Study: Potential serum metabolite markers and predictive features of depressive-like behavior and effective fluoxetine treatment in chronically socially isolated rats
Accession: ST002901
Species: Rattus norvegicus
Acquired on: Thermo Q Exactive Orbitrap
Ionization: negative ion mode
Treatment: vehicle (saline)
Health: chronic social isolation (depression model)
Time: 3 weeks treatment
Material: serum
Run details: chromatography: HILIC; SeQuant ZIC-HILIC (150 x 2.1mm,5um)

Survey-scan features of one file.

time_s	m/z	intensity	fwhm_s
1854	66.0097	9.3e4	67
1854	138.0320	3.9e4	43
1854	150.8877	1.0e4	227
1858	89.0024	1.3e4	53
1861	92.9288	1.5e5	60
1865	91.0043	4.2e5	14
1865	87.0094	2.9e5	21
1865	86.0002	2.7e5	14
1865	134.8959	1.0e5	96
1865	230.9972	2.1e4	25
1865	89.0154	9.6e3	68
1879	89.0480	1.1e4	50
1883	115.9221	9.3e4	57
1887	86.0001	2.7e5	21
1887	89.0338	8.3e3	60
1894	91.0043	4.5e5	53
1894	87.0094	3.1e5	32
1894	92.0352	2.5e5	35
1894	119.9483	2.5e5	212
1894	116.9299	1.1e5	35
1894	103.0411	6.5e4	85
1894	178.8813	6.2e4	46
1897	134.8962	6.6e4	21
1904	75.0090	1.0e5	67
1904	138.0321	4.5e4	60
1904	230.9972	2.4e4	39
1908	83.0255	1.2e5	35
1908	96.0099	7.0e4	92
1911	92.9287	1.3e5	32
1915	89.0224	6.1e4	92
1918	132.8691	3.5e5	78
1918	83.0255	9.2e4	43
1929	89.0019	9.6e3	32
1932	87.0093	2.6e5	28
1947	92.9287	1.0e5	14
1947	138.0320	3.4e4	28
